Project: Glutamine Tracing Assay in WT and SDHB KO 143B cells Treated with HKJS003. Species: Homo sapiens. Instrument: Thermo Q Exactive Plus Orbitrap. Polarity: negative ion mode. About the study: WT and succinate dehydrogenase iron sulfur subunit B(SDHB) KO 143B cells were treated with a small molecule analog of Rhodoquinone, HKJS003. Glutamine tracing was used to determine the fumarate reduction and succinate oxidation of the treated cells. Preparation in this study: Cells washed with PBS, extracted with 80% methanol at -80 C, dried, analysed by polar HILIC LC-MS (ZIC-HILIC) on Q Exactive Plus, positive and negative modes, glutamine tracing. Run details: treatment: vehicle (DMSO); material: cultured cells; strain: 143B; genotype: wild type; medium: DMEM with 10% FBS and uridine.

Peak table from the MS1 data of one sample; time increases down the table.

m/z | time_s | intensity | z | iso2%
123.030 | 652 | 1.0e5 | - | -
345.025 | 652 | 9.2e4 | - | -
179.071 | 652 | 7.1e4 | - | -
176.065 | 652 | 5.6e4 | - | -
275.018 | 653 | 3.2e5 | - | -
251.962 | 654 | 2.6e5 | - | -
118.941 | 654 | 2.6e5 | - | -
98.964 | 654 | 1.0e5 | - | -
372.985 | 654 | 1.0e5 | - | -
212.057 | 654 | 8.8e4 | - | -
98.965 | 654 | 8.4e4 | - | -
197.885 | 654 | 8.2e4 | - | -
97.958 | 654 | 7.4e4 | - | -
199.097 | 654 | 7.0e4 | - | -
254.904 | 654 | 6.9e4 | - | -
137.054 | 654 | 6.7e4 | - | -
504.930 | 655 | 3.8e5 | - | -
216.909 | 655 | 3.2e5 | - | -
259.840 | 655 | 3.1e5 | - | -
483.966 | 655 | 2.4e5 | 1 | 5
402.995 | 655 | 1.8e5 | 1 | -
550.937 | 655 | 1.7e5 | 1 | -
216.919 | 655 | 1.3e5 | - | -
107.037 | 655 | 1.2e5 | - | -
143.035 | 655 | 1.2e5 | - | -
132.039 | 655 | 8.8e4 | - | -
144.019 | 655 | 6.1e4 | - | -
506.928 | 655 | 5.9e4 | 1 | -
170.046 | 657 | 1.1e5 | - | -
115.029 | 657 | 9.5e4 | - | -
219.088 | 657 | 9.0e4 | - | -
187.073 | 657 | 8.9e4 | - | -
188.093 | 657 | 8.9e4 | - | -
101.034 | 657 | 8.3e4 | - | -
158.054 | 657 | 8.0e4 | - | -
117.045 | 657 | 7.9e4 | - | -
207.088 | 657 | 7.5e4 | - | -
174.041 | 657 | 7.4e4 | - | -
89.036 | 657 | 7.2e4 | - | -
220.084 | 657 | 7.0e4 | - | -
353.899 | 657 | 1.3e5 | 1 | 27
357.913 | 658 | 1.3e5 | 1 | -
118.004 | 658 | 1.2e5 | - | -
185.046 | 658 | 1.2e5 | - | -
602.910 | 658 | 1.0e5 | - | -
189.041 | 658 | 1.0e5 | - | -
505.933 | 658 | 9.5e4 | - | -
201.089 | 658 | 8.2e4 | - | -
140.034 | 658 | 7.9e4 | - | -
125.060 | 658 | 7.4e4 | - | -
252.463 | 658 | 7.3e4 | - | -
274.965 | 658 | 7.2e4 | - | -
90.026 | 658 | 6.7e4 | - | -
121.059 | 658 | 6.4e4 | - | -
149.060 | 658 | 5.7e4 | - | -
290.945 | 660 | 9.9e4 | - | -
198.041 | 660 | 5.7e4 | - | -
139.075 | 660 | 5.6e4 | - | -
294.994 | 661 | 1.9e5 | - | -
184.954 | 661 | 1.7e5 | - | -
300.011 | 661 | 6.7e4 | - | -
119.043 | 661 | 6.6e4 | - | -
144.066 | 661 | 5.9e4 | - | -
113.014 | 662 | 3.6e5 | - | -
132.028 | 662 | 3.3e5 | - | -
87.035 | 662 | 1.5e5 | - | -
86.032 | 662 | 1.2e5 | - | -
376.984 | 662 | 8.8e4 | 1 | -
153.091 | 662 | 8.4e4 | - | -
294.959 | 662 | 8.4e4 | 1 | -
187.964 | 662 | 6.5e4 | - | -
293.998 | 662 | 6.2e4 | - | -
125.023 | 662 | 5.9e4 | - | -
118.050 | 662 | 5.6e4 | - | -
299.007 | 663 | 1.6e5 | - | -
91.930 | 664 | 6.2e4 | - | -
112.011 | 665 | 2.7e5 | - | -
186.961 | 665 | 9.5e4 | - | -
191.010 | 665 | 9.4e4 | - | -
158.943 | 665 | 6.1e4 | - | -
118.950 | 667 | 7.8e4 | - | -
194.056 | 667 | 7.7e4 | - | -
297.000 | 667 | 7.5e4 | - | -
168.990 | 667 | 5.8e4 | - | -
372.971 | 668 | 1.0e5 | - | -
146.054 | 670 | 2.2e5 | - | -
162.078 | 670 | 2.0e5 | - | -
132.019 | 670 | 1.9e5 | - | -
169.051 | 670 | 1.8e5 | - | -
137.046 | 670 | 1.7e5 | - | -
176.046 | 670 | 1.6e5 | - | -
104.024 | 670 | 1.5e5 | - | -
226.073 | 670 | 1.5e5 | - | -
182.047 | 670 | 1.4e5 | - | -
162.030 | 670 | 1.4e5 | - | -
176.082 | 670 | 1.3e5 | - | -
143.035 | 670 | 1.2e5 | - | -
172.051 | 670 | 1.2e5 | - | -
170.046 | 670 | 1.2e5 | - | -
188.093 | 670 | 1.1e5 | - | -
218.068 | 670 | 1.1e5 | - | -
149.054 | 670 | 1.1e5 | - | -
180.077 | 670 | 1.0e5 | - | -
158.054 | 670 | 9.9e4 | - | -
174.041 | 670 | 9.2e4 | - | -
199.097 | 670 | 8.5e4 | - | -
218.104 | 670 | 8.5e4 | - | -
227.068 | 670 | 8.3e4 | - | -
95.060 | 670 | 7.9e4 | - | -
141.066 | 670 | 7.6e4 | - | -
130.058 | 670 | 6.7e4 | - | -
229.073 | 670 | 6.5e4 | - | -
273.943 | 670 | 5.8e4 | - | -
240.100 | 670 | 5.7e4 | - | -
229.084 | 670 | 1.3e5 | - | -
259.095 | 670 | 5.8e4 | - | -
94.003 | 671 | 3.4e5 | - | -
360.971 | 671 | 2.5e5 | 1 | -
107.037 | 671 | 1.6e5 | - | -
232.084 | 671 | 1.4e5 | - | -
224.094 | 671 | 1.2e5 | - | -
220.084 | 671 | 8.5e4 | - | -
221.068 | 671 | 7.6e4 | - | -
179.071 | 671 | 6.8e4 | - | -
481.978 | 673 | 1.6e5 | - | -
604.071 | 673 | 8.1e4 | - | -
211.134 | 673 | 7.9e4 | - | -
156.066 | 673 | 6.7e4 | - | -
458.949 | 673 | 7.2e4 | - | -
605.069 | 673 | 5.6e4 | 1 | 21
482.976 | 674 | 2.9e5 | 1 | -
169.123 | 674 | 7.0e4 | - | -
183.138 | 675 | 6.7e4 | - | -
125.023 | 675 | 5.9e4 | - | -
158.046 | 677 | 3.0e5 | - | -
147.030 | 677 | 2.0e5 | - | -
155.036 | 677 | 1.8e5 | - | -
158.072 | 677 | 1.8e5 | - | -
131.082 | 677 | 1.6e5 | - | -
89.013 | 677 | 1.6e5 | - | -
237.089 | 677 | 1.6e5 | - | -
143.035 | 677 | 1.5e5 | - | -
226.073 | 677 | 1.5e5 | - | -
176.057 | 677 | 1.4e5 | - | -
203.057 | 677 | 1.4e5 | - | -
242.105 | 677 | 1.4e5 | - | -
115.029 | 677 | 1.3e5 | - | -
219.088 | 677 | 1.3e5 | - | -
162.030 | 677 | 1.2e5 | - | -
190.062 | 677 | 1.1e5 | - | -
94.040 | 677 | 1.1e5 | - | -
147.055 | 677 | 1.1e5 | - | -
149.035 | 677 | 1.1e5 | - | -
149.054 | 677 | 1.0e5 | - | -
185.046 | 677 | 1.0e5 | - | -
251.105 | 677 | 9.8e4 | - | -
123.030 | 677 | 9.8e4 | - | -
187.073 | 677 | 9.8e4 | - | -
212.057 | 677 | 9.8e4 | - | -
172.070 | 677 | 9.3e4 | - | -
217.084 | 677 | 8.4e4 | - | -
144.019 | 677 | 8.4e4 | - | -
92.032 | 677 | 7.7e4 | - | -
164.065 | 677 | 7.5e4 | - | -
123.038 | 677 | 7.5e4 | - | -
222.078 | 677 | 7.3e4 | - | -
117.045 | 677 | 7.1e4 | - | -
106.036 | 677 | 7.1e4 | - | -
167.045 | 677 | 6.9e4 | - | -
234.100 | 677 | 6.9e4 | - | -
254.105 | 677 | 6.9e4 | - | -
192.077 | 677 | 6.9e4 | - | -
294.112 | 677 | 6.6e4 | - | -
229.073 | 677 | 6.5e4 | - | -
239.069 | 677 | 6.0e4 | - | -
198.041 | 677 | 5.7e4 | - | -
268.096 | 677 | 5.6e4 | - | -
117.020 | 678 | 2.1e5 | - | -
148.062 | 678 | 1.1e5 | - | -
207.088 | 678 | 1.0e5 | - | -
167.057 | 678 | 9.0e4 | - | -
103.034 | 678 | 9.0e4 | - | -
189.041 | 678 | 7.8e4 | - | -
251.968 | 678 | 7.3e4 | - | -
194.057 | 678 | 6.9e4 | - | -
133.944 | 678 | 6.6e4 | - | -
221.068 | 678 | 6.2e4 | - | -
122.071 | 678 | 5.8e4 | - | -
95.060 | 678 | 5.5e4 | - | -
369.000 | 680 | 1.3e5 | 1 | -
118.950 | 681 | 1.0e5 | - | -
133.991 | 681 | 7.7e4 | - | -
131.083 | 683 | 1.6e5 | - | -
197.040 | 683 | 7.5e4 | - | -
118.050 | 683 | 6.1e4 | - | -
89.036 | 684 | 8.8e4 | - | -
175.015 | 684 | 6.6e4 | - | -
128.071 | 684 | 5.9e4 | - | -
150.001 | 684 | 5.9e4 | - | -
163.039 | 684 | 5.7e4 | - | -
93.000 | 684 | 5.6e4 | - | -
176.018 | 686 | 1.1e5 | - | -
144.074 | 686 | 6.5e4 | - | -
74.992 | 690 | 1.7e5 | - | -
343.066 | 693 | 7.9e4 | - | -
422.088 | 693 | 1.0e5 | 1 | -
94.003 | 694 | 2.4e5 | - | -
117.020 | 694 | 1.8e5 | - | -
104.024 | 694 | 1.2e5 | - | -
170.046 | 694 | 1.1e5 | - | -
118.003 | 694 | 1.0e5 | - | -
84.019 | 694 | 1.0e5 | - | -
123.030 | 694 | 8.4e4 | - | -
94.040 | 694 | 8.3e4 | - | -
79.029 | 694 | 8.2e4 | - | -
84.027 | 694 | 6.7e4 | - | -
189.041 | 694 | 6.0e4 | - | -
164.065 | 694 | 5.9e4 | - | -
95.915 | 696 | 8.8e4 | - | -
371.018 | 696 | 8.0e4 | - | -
197.082 | 697 | 6.7e4 | - | -
90.026 | 697 | 6.4e4 | - | -
376.035 | 699 | 1.5e5 | - | -
158.089 | 699 | 5.9e4 | - | -
80.010 | 699 | 5.9e4 | - | -
344.063 | 699 | 5.8e4 | - | -
370.021 | 699 | 3.7e5 | - | -
338.049 | 699 | 1.4e5 | 1 | -
401.993 | 699 | 1.1e5 | - | -
375.038 | 700 | 2.2e5 | - | -
186.157 | 700 | 7.8e4 | - | -
158.943 | 701 | 1.0e5 | - | -
156.066 | 701 | 5.9e4 | - | -
102.987 | 703 | 6.7e4 | - | -
407.010 | 703 | 6.3e4 | - | -
372.016 | 703 | 5.9e4 | - | -
215.093 | 704 | 9.3e4 | - | -
149.060 | 704 | 6.3e4 | - | -
136.949 | 706 | 1.1e5 | - | -
79.029 | 706 | 1.1e5 | - | -
76.003 | 706 | 1.1e5 | - | -
118.004 | 706 | 9.9e4 | - | -
119.035 | 706 | 9.3e4 | - | -
97.003 | 706 | 9.2e4 | - | -
160.892 | 706 | 7.6e4 | - | -
220.084 | 706 | 7.5e4 | - | -
158.054 | 706 | 7.0e4 | - | -
109.003 | 706 | 6.7e4 | - | -
93.000 | 706 | 6.3e4 | - | -
112.003 | 706 | 6.0e4 | - | -
180.041 | 706 | 5.9e4 | - | -
149.082 | 706 | 5.6e4 | - | -
215.068 | 706 | 5.5e4 | - | -
172.070 | 707 | 8.4e4 | - | -
187.073 | 707 | 7.5e4 | - | -
201.089 | 707 | 7.2e4 | - | -
108.032 | 707 | 7.0e4 | - | -
168.040 | 707 | 6.8e4 | - | -
144.019 | 707 | 6.6e4 | - | -
192.077 | 707 | 6.5e4 | - | -
102.018 | 707 | 6.3e4 | - | -
218.104 | 707 | 6.2e4 | - | -
215.057 | 707 | 6.0e4 | - | -
124.014 | 707 | 5.9e4 | - | -
121.059 | 707 | 5.9e4 | - | -
153.066 | 707 | 5.8e4 | - | -
136.014 | 707 | 5.6e4 | - | -
92.013 | 707 | 5.5e4 | - | -
135.038 | 709 | 6.4e4 | - | -
122.071 | 709 | 6.3e4 | - | -
182.056 | 710 | 6.3e4 | - | -
159.893 | 712 | 7.4e4 | - | -
601.012 | 713 | 1.0e5 | - | -
153.091 | 714 | 8.7e4 | - | -
156.894 | 714 | 7.1e4 | - | -
521.984 | 715 | 1.3e5 | 1 | -
131.090 | 716 | 5.9e4 | - | -
161.913 | 717 | 7.6e4 | - | -
136.961 | 717 | 6.5e4 | - | -
125.060 | 717 | 5.8e4 | - | -
197.154 | 717 | 5.5e4 | - | -
74.992 | 720 | 1.8e5 | - | -
350.861 | 722 | 8.9e4 | 1 | -
176.941 | 722 | 8.6e4 | - | -
180.957 | 722 | 6.1e4 | - | -
224.916 | 722 | 5.6e4 | - | -
94.003 | 725 | 3.0e5 | - | -
131.083 | 725 | 1.6e5 | - | -
104.024 | 725 | 1.6e5 | - | -
118.004 | 725 | 1.1e5 | - | -
144.019 | 725 | 7.4e4 | - | -
106.044 | 725 | 6.9e4 | - | -
215.057 | 725 | 6.9e4 | - | -
218.104 | 725 | 6.8e4 | - | -
187.073 | 725 | 6.5e4 | - | -
274.881 | 725 | 6.4e4 | - | -
194.057 | 725 | 5.9e4 | - | -
146.046 | 726 | 9.3e4 | - | -
89.036 | 726 | 6.5e4 | - | -
206.068 | 726 | 6.3e4 | - | -
143.045 | 726 | 5.9e4 | - | -
97.003 | 728 | 1.0e5 | - | -
109.003 | 728 | 9.8e4 | - | -
94.040 | 728 | 9.6e4 | - | -
139.014 | 728 | 8.4e4 | - | -
168.041 | 728 | 7.8e4 | - | -
106.036 | 728 | 7.7e4 | - | -
215.068 | 728 | 7.1e4 | - | -
84.027 | 728 | 6.7e4 | - | -
72.992 | 728 | 6.1e4 | - | -
156.041 | 728 | 5.9e4 | - | -
158.054 | 728 | 5.6e4 | - | -
273.884 | 728 | 1.5e5 | - | -
112.003 | 729 | 6.6e4 | - | -
485.200 | 730 | 6.1e4 | - | -
200.173 | 732 | 7.3e4 | - | -
118.050 | 732 | 5.9e4 | - | -
162.959 | 733 | 8.8e4 | - | -
156.894 | 733 | 7.0e4 | - | -
183.102 | 733 | 5.5e4 | - | -
136.039 | 736 | 9.4e4 | - | -
201.089 | 736 | 9.1e4 | - | -
119.043 | 736 | 6.9e4 | - | -
106.048 | 736 | 6.3e4 | - | -
182.964 | 736 | 6.0e4 | - | -
93.045 | 736 | 6.0e4 | - | -
167.045 | 736 | 5.8e4 | - | -
217.084 | 736 | 5.6e4 | - | -
146.965 | 738 | 1.1e5 | - | -
154.946 | 739 | 9.8e4 | - | -
149.060 | 741 | 5.6e4 | - | -
235.954 | 742 | 9.9e4 | - | -
158.089 | 742 | 6.2e4 | - | -
160.892 | 742 | 5.7e4 | - | -
185.090 | 743 | 1.1e5 | - | -
189.041 | 743 | 1.1e5 | - | -
212.057 | 743 | 8.8e4 | - | -
207.088 | 743 | 7.7e4 | - | -
174.041 | 743 | 7.6e4 | - | -
206.068 | 743 | 7.6e4 | - | -
137.026 | 743 | 7.4e4 | - | -
131.043 | 743 | 6.8e4 | - | -
192.077 | 743 | 6.7e4 | - | -
265.057 | 744 | 1.5e5 | - | -
203.088 | 745 | 8.5e4 | - | -
313.186 | 745 | 6.7e4 | 1 | -
156.066 | 745 | 6.6e4 | - | -
122.032 | 745 | 5.7e4 | - | -
115.920 | 746 | 7.4e4 | - | -
125.060 | 746 | 6.2e4 | - | -
89.036 | 746 | 5.6e4 | - | -
109.003 | 748 | 7.6e4 | - | -
72.992 | 748 | 6.8e4 | - | -
94.003 | 749 | 2.2e5 | - | -
76.003 | 749 | 1.5e5 | - | -
84.019 | 749 | 1.0e5 | - | -
167.057 | 749 | 8.9e4 | - | -
216.052 | 749 | 8.7e4 | - | -
112.003 | 749 | 7.0e4 | - | -
137.054 | 749 | 6.5e4 | - | -
342.045 | 749 | 3.2e5 | 1 | 3
240.052 | 751 | 3.4e5 | 1 | -
325.080 | 751 | 2.8e5 | - | -
220.084 | 751 | 9.2e4 | - | -
117.045 | 751 | 8.9e4 | - | -
324.077 | 751 | 8.3e4 | - | -
187.073 | 751 | 8.1e4 | - | -
330.089 | 751 | 8.0e4 | 1 | -
164.065 | 751 | 8.0e4 | - | -
108.032 | 751 | 7.6e4 | - | -
137.071 | 751 | 7.5e4 | - | -
215.057 | 751 | 7.3e4 | - | -
323.074 | 751 | 7.2e4 | - | -
160.070 | 751 | 7.0e4 | - | -
135.038 | 751 | 6.9e4 | - | -
124.014 | 751 | 6.8e4 | - | -
84.989 | 751 | 6.5e4 | - | -
95.060 | 751 | 6.5e4 | - | -
327.087 | 751 | 6.3e4 | - | -
156.894 | 751 | 6.2e4 | - | -
180.041 | 751 | 6.1e4 | - | -
122.071 | 751 | 5.7e4 | - | -
419.988 | 751 | 2.1e5 | 1 | 5
326.076 | 751 | 1.4e5 | - | -
329.094 | 751 | 9.8e4 | 1 | 25
308.066 | 751 | 6.1e4 | - | -
307.069 | 752 | 9.3e4 | 1 | -
364.027 | 752 | 7.8e4 | - | -
440.022 | 752 | 6.3e4 | - | -
119.043 | 752 | 6.3e4 | - | -
447.943 | 752 | 5.7e4 | - | -
118.004 | 754 | 9.4e4 | - | -
133.991 | 754 | 7.8e4 | - | -
186.067 | 754 | 6.4e4 | - | -
172.070 | 755 | 6.7e4 | - | -
196.910 | 755 | 5.8e4 | - | -
150.001 | 755 | 5.8e4 | - | -
137.027 | 755 | 5.8e4 | - | -
118.008 | 756 | 5.6e4 | - | -
80.010 | 756 | 5.6e4 | - | -
